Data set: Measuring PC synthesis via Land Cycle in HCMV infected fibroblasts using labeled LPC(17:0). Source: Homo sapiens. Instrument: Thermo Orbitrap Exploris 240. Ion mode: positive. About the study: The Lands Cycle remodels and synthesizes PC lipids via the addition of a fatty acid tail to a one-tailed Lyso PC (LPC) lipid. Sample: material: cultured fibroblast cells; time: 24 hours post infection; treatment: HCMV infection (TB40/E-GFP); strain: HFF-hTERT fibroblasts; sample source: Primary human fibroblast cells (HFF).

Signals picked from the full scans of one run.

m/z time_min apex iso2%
1148.8022 7.93 3.7e5 -
1220.3447 7.93 3.7e5 89
642.6028 7.93 3.5e5 -
1170.7846 7.93 2.9e5 -
763.7279 7.93 2.7e5 -
772.6105 7.93 2.3e5 -
858.5211 7.93 1.8e5 -
762.5406 7.93 1.8e5 -
869.6446 7.93 1.2e5 -
864.6677 7.93 1.1e5 -
884.6129 7.94 1.5e5 -
546.3595 7.94 9.2e4 -
920.5773 7.94 8.5e4 -
563.4643 7.96 5.7e5 -
808.6372 7.96 3.6e5 -
840.5470 7.96 2.9e5 -
738.5403 7.96 2.0e5 -
471.2140 7.96 1.5e5 -
489.4153 7.96 1.1e5 -
748.5851 7.97 3.9e5 -
717.5619 7.97 3.7e5 -
822.5377 7.97 2.0e5 -
852.6097 7.97 1.6e5 -
761.2188 7.97 1.5e5 -
803.6244 7.97 1.5e5 -
902.5840 7.98 3.9e5 -
901.6369 7.98 1.9e5 -
868.6412 7.98 1.8e5 -
835.5255 7.98 1.1e5 -
784.6655 7.98 1.0e5 -
761.6530 8.00 4.4e5 -
535.3968 8.00 4.2e5 -
919.5746 8.00 2.0e5 -
892.5556 8.00 1.9e5 -
852.5693 8.00 1.5e5 -
839.5602 8.00 9.4e4 -
279.0932 8.00 9.1e4 -
818.6464 8.01 4.3e5 -
796.6638 8.01 3.5e5 -
532.4393 8.01 3.5e5 -
634.5401 8.01 3.4e5 -
850.6301 8.01 3.2e5 -
617.5126 8.01 2.8e5 -
816.5482 8.01 2.3e5 -
561.4877 8.01 2.1e5 -
574.5554 8.01 1.9e5 -
616.5326 8.01 1.7e5 -
462.2655 8.01 1.6e5 -
608.5246 8.01 1.4e5 -
579.4020 8.01 1.2e5 -
880.5910 8.02 2.5e5 -
639.4953 8.02 2.4e5 -
537.3948 8.02 2.3e5 -
886.5712 8.02 2.2e5 -
718.6333 8.02 1.9e5 -
680.6179 8.02 1.9e5 -
674.6440 8.02 1.5e5 -
601.4803 8.02 1.3e5 -
808.6211 8.02 1.3e5 -
577.5192 8.02 1.2e5 -
531.2717 8.02 9.6e4 -
811.0991 8.04 4.5e5 -
823.0981 8.04 3.1e5 -
869.5585 8.04 2.8e5 -
946.5724 8.04 2.7e5 -
599.5031 8.04 1.9e5 -
888.5679 8.04 1.4e5 -
498.3999 8.04 1.1e5 -
766.6547 8.05 5.2e5 -
798.5378 8.05 4.3e5 -
888.6467 8.05 3.6e5 -
773.6518 8.05 3.3e5 -
758.6051 8.05 2.4e5 -
743.5765 8.05 2.0e5 -
800.1083 8.05 1.7e5 -
940.5548 8.05 1.7e5 -
596.5246 8.05 1.5e5 -
798.6266 8.07 6.4e5 -
826.5709 8.07 5.3e5 23
873.5712 8.07 1.6e5 -
726.5402 8.07 1.5e5 -
550.3526 8.07 1.4e5 -
728.6029 8.07 1.3e5 -
785.6257 8.07 1.0e5 -
674.5042 8.08 1.1e5 -
490.2280 8.08 1.1e5 -
1227.7767 8.08 1.0e5 -
868.5554 8.09 4.6e5 -
1118.7905 8.09 3.2e5 -
862.5707 8.09 3.2e5 -
1174.7577 8.09 2.2e5 -
464.2642 8.09 1.6e5 -
1202.7914 8.11 4.2e5 -
1153.8283 8.11 3.1e5 -
872.5672 8.11 2.6e5 -
654.6026 8.11 1.6e5 -
640.5503 8.11 1.0e5 -
821.6498 8.12 5.1e5 -
804.6337 8.12 2.2e5 -
889.6498 8.12 1.8e5 -
835.5255 8.12 1.2e5 -
1164.8241 8.13 2.9e5 -
704.5579 8.13 2.4e5 -
313.2736 8.13 2.0e5 -
825.5577 8.13 1.1e5 -
1184.8005 8.15 6.1e5 32
888.5859 8.15 3.1e5 -
753.4224 8.15 1.8e5 -
947.5747 8.15 1.4e5 -
781.5925 8.16 5.2e5 -
756.5793 8.16 3.5e5 -
656.6181 8.16 3.1e5 -
694.4952 8.16 3.1e5 -
778.5889 8.16 2.7e5 -
736.5063 8.16 2.3e5 -
1061.6233 8.16 2.0e5 -
761.7123 8.16 2.0e5 -
734.6057 8.16 1.9e5 -
904.6179 8.16 1.8e5 -
1427.0207 8.16 1.8e5 -
946.7403 8.16 1.7e5 -
848.6130 8.16 1.4e5 -
638.5715 8.16 1.3e5 -
843.5926 8.16 1.0e5 -
702.5431 8.16 1.0e5 -
766.6545 8.17 5.4e5 -
774.5372 8.17 5.1e5 -
817.6406 8.17 4.0e5 -
572.5245 8.17 2.6e5 -
918.7084 8.17 2.3e5 -
587.5486 8.17 2.0e5 -
425.1742 8.17 1.2e5 -
817.5766 8.17 9.7e4 -
537.4875 8.19 5.6e5 -
652.6709 8.19 5.0e5 -
577.4801 8.19 3.3e5 -
837.6828 8.19 3.2e5 -
885.7849 8.19 2.3e5 -
339.3450 8.19 1.6e5 -
603.5344 8.19 1.6e5 -
639.4955 8.19 1.0e5 -
802.6768 8.19 1.0e5 -
664.6235 8.20 4.5e5 -
704.6158 8.20 2.9e5 -
846.6206 8.20 1.8e5 -
824.5534 8.20 1.6e5 -
634.5402 8.20 1.5e5 -
798.6808 8.20 1.3e5 -
756.5518 8.20 1.1e5 -
507.3654 8.20 8.8e4 -
624.2359 8.21 5.8e5 33
802.5714 8.21 4.0e5 -
714.5870 8.21 2.1e5 -
771.6367 8.21 2.0e5 -
784.6210 8.21 1.7e5 -
339.2892 8.21 1.5e5 -
911.8007 8.23 5.7e5 -
610.5402 8.23 4.9e5 -
842.5636 8.23 4.3e5 -
848.6369 8.23 2.6e5 -
630.6180 8.23 2.6e5 -
631.6213 8.23 2.0e5 -
760.6204 8.23 2.0e5 -
858.6591 8.23 1.3e5 -
900.6497 8.23 1.1e5 -
615.4954 8.24 5.0e5 -
694.6338 8.24 3.6e5 -
1294.3638 8.24 3.3e5 65
852.6459 8.24 3.1e5 -
684.5558 8.24 2.2e5 -
877.6724 8.24 1.8e5 -
1139.8215 8.24 1.4e5 -
779.5747 8.24 1.3e5 -
520.4359 8.24 1.1e5 -
921.5900 8.24 1.1e5 -
866.5865 8.24 1.0e5 -
689.5108 8.24 1.0e5 -
762.6235 8.24 8.9e4 -
575.5031 8.25 5.4e5 -
823.6395 8.25 2.3e5 -
464.3734 8.25 8.8e4 -
930.6335 8.25 7.8e4 -
409.1623 8.25 5.9e4 -
904.5998 8.27 1.6e5 -
377.1959 8.27 7.0e4 -
756.5897 8.28 5.9e5 -
825.6836 8.28 2.7e5 -
804.5891 8.28 2.0e5 -
790.5722 8.28 1.3e5 -
460.3057 8.28 1.2e5 -
827.5745 8.28 1.0e5 -
872.6363 8.28 9.6e4 -
886.6280 8.28 8.8e4 -
846.5968 8.28 7.5e4 -
781.6371 8.28 6.8e4 -
682.6338 8.30 2.8e5 -
660.5558 8.30 1.9e5 -
665.5114 8.30 1.1e5 -
800.5532 8.30 9.6e4 -
503.3561 8.30 6.5e4 -
603.4958 8.31 3.4e5 -
614.5867 8.31 2.2e5 -
598.5404 8.31 2.1e5 -
626.5867 8.31 1.6e5 -
877.6361 8.31 1.5e5 -
1150.8179 8.31 1.3e5 -
644.5973 8.31 1.2e5 -
868.6027 8.31 1.0e5 -
560.4792 8.31 9.8e4 -
402.2081 8.31 7.5e4 -
914.6617 8.31 5.9e4 -
822.6362 8.32 4.7e5 -
563.5031 8.32 4.1e5 -
808.6630 8.32 4.1e5 -
796.5824 8.32 4.1e5 -
786.6807 8.32 3.8e5 -
636.5559 8.32 3.0e5 -
720.6499 8.32 1.5e5 -
776.6044 8.32 1.2e5 -
420.2188 8.32 9.6e4 -
393.2909 8.32 9.2e4 -
641.5110 8.34 2.8e5 -
637.5594 8.34 2.1e5 -
837.5446 8.34 8.9e4 -
791.6579 8.34 7.5e4 -
405.2101 8.34 6.7e4 -
597.5086 8.35 4.1e5 -
594.5819 8.35 3.0e5 -
601.5194 8.35 2.7e5 -
687.4776 8.35 2.2e5 -
971.6395 8.35 2.1e5 -
1022.7467 8.35 2.0e5 -
1000.7644 8.35 1.9e5 -
818.5636 8.35 1.2e5 -
965.6223 8.35 1.1e5 -
596.5973 8.35 9.6e4 -
872.7322 8.35 9.1e4 -
670.5611 8.35 8.3e4 -
873.6390 8.35 7.7e4 -
881.6586 8.35 7.4e4 -
299.0615 8.35 6.2e4 -
637.6237 8.36 5.8e5 -
641.5459 8.36 5.2e5 -
836.1665 8.36 3.1e5 -
616.5633 8.36 2.3e5 -
897.6357 8.36 1.9e5 -
839.6786 8.36 1.9e5 -
737.7125 8.36 1.2e5 -
366.3730 8.36 1.1e5 -
840.5871 8.36 1.1e5 -
728.6029 8.36 9.3e4 -
961.6108 8.36 8.8e4 -
462.2657 8.36 6.8e4 -
893.6235 8.38 3.5e5 40
806.6047 8.38 2.8e5 -
851.6384 8.38 2.7e5 -
890.6619 8.38 2.5e5 -
829.6503 8.38 2.2e5 -
203.0855 8.38 1.7e5 -
1244.0230 8.38 1.7e5 -
419.3156 8.38 1.5e5 -
843.6557 8.38 1.3e5 -
1039.6276 8.38 1.1e5 -
740.6395 8.38 1.1e5 -
812.6965 8.39 4.3e5 -
834.6780 8.39 3.9e5 -
663.4956 8.39 3.2e5 -
920.6424 8.39 2.7e5 -
828.5873 8.39 8.5e4 -
258.2702 8.39 7.8e4 -
426.3193 8.39 7.4e4 -
820.6633 8.40 3.7e5 -
798.6805 8.40 3.6e5 -
669.5770 8.40 2.2e5 -
806.6494 8.40 2.1e5 -
724.6446 8.40 1.8e5 -
601.4860 8.40 8.4e4 -
828.6473 8.42 4.2e5 -
822.5976 8.42 3.6e5 -
799.6403 8.42 3.4e5 -
313.2736 8.42 2.9e5 -
749.6245 8.42 1.9e5 -
844.5788 8.42 1.4e5 -
747.7141 8.42 1.3e5 -
890.7430 8.42 1.1e5 -
628.5870 8.42 1.0e5 -
955.6144 8.42 5.9e4 -
678.6389 8.43 3.2e5 -
721.7176 8.43 2.4e5 -
643.5824 8.43 2.1e5 -
718.6317 8.43 1.5e5 -
891.6649 8.43 1.4e5 -
844.6647 8.43 1.3e5 -
656.6186 8.43 1.2e5 -
842.5888 8.43 9.9e4 -
629.5110 8.43 7.7e4 -
589.5190 8.43 7.3e4 -
716.6757 8.44 1.2e5 -
607.4697 8.44 1.2e5 -
658.5981 8.44 1.1e5 -
637.5375 8.44 1.0e5 -
846.6782 8.44 8.9e4 -
489.4154 8.44 6.4e4 -
798.6372 8.46 5.9e5 -
748.6215 8.46 3.8e5 -
551.5508 8.46 1.6e5 -
824.6968 8.46 1.4e5 -
624.5561 8.46 9.1e4 -
509.4563 8.46 8.6e4 -
593.4658 8.46 5.7e4 -
867.6656 8.47 5.0e5 -
684.5896 8.47 4.7e5 -
380.3523 8.47 4.4e5 -
749.7119 8.47 2.4e5 -
688.6208 8.47 1.2e5 -
614.5713 8.47 6.7e4 -
826.6579 8.47 6.5e4 -
648.6287 8.49 3.7e5 -
756.6342 8.49 2.1e5 -
578.5871 8.49 1.4e5 -
619.5274 8.49 1.2e5 -
856.5035 8.49 6.6e4 -
914.6027 8.49 6.3e4 -
546.3596 8.49 5.9e4 -
839.6989 8.50 6.1e5 19
804.5871 8.50 2.6e5 -
579.5344 8.50 2.0e5 -
840.7271 8.50 1.1e5 -
698.6654 8.50 7.2e4 -
862.6843 8.50 6.1e4 -
402.2083 8.50 5.7e4 -
789.6849 8.51 4.9e5 18
774.6369 8.51 3.5e5 24
596.5976 8.51 2.7e5 -
1164.8337 8.51 2.1e5 -
339.2893 8.51 1.9e5 -
633.4852 8.51 1.0e5 -
312.3260 8.51 6.3e4 -
696.6496 8.53 6.3e5 -
1369.3833 8.53 2.2e5 68
890.6023 8.53 1.8e5 -
1186.8149 8.53 1.6e5 -
1368.3825 8.53 1.4e5 -
682.6341 8.53 1.0e5 -
754.5735 8.53 5.8e4 -
773.7289 8.54 3.1e5 -
672.6084 8.54 3.0e5 -
733.7178 8.54 1.7e5 -
684.5685 8.54 1.2e5 -
640.6237 8.54 1.2e5 -
610.5922 8.54 1.2e5 -
861.6804 8.54 9.5e4 -
850.6304 8.54 9.2e4 -
772.7332 8.54 8.7e4 -
808.6208 8.55 9.0e4 -
822.6810 8.55 8.5e4 -
840.5730 8.55 6.6e4 -
600.5560 8.57 1.4e5 -
652.6237 8.57 6.5e4 -
818.7090 8.57 6.4e4 -
732.5899 8.57 6.1e4 -
818.6534 8.58 2.7e5 -
590.5870 8.58 1.9e5 -
922.6894 8.58 9.1e4 -
748.5270 8.58 8.8e4 -
944.6703 8.58 7.2e4 -
848.6130 8.58 6.0e4 -
622.6130 8.59 2.1e5 -
666.6393 8.59 1.7e5 -
623.5007 8.59 1.1e5 -
608.5975 8.59 1.0e5 -
773.6522 8.59 9.5e4 -
618.5452 8.59 9.3e4 -
361.2737 8.59 6.4e4 -
758.6051 8.61 3.8e5 -
565.5189 8.61 2.6e5 -
823.6656 8.61 1.7e5 -
780.5873 8.61 1.6e5 -
782.6497 8.61 1.5e5 -
626.5350 8.61 8.0e4 -
794.6860 8.62 6.1e5 -
913.8163 8.62 2.8e5 -
632.6339 8.62 1.8e5 -
878.6846 8.62 1.8e5 -
686.5714 8.62 1.6e5 -
742.6917 8.62 1.6e5 -
850.6527 8.62 1.4e5 -
663.5534 8.62 1.2e5 -
800.6523 8.62 1.2e5 -
902.6653 8.62 9.5e4 -
866.7433 8.62 7.1e4 -
802.5693 8.62 6.7e4 -
824.6966 8.62 6.6e4 -
848.7324 8.62 6.5e4 -
659.5010 8.62 5.7e4 -
722.6653 8.64 3.4e5 -
824.6521 8.64 3.3e5 -
854.6623 8.64 1.9e5 -
724.5269 8.64 1.7e5 -
920.6703 8.64 1.5e5 -
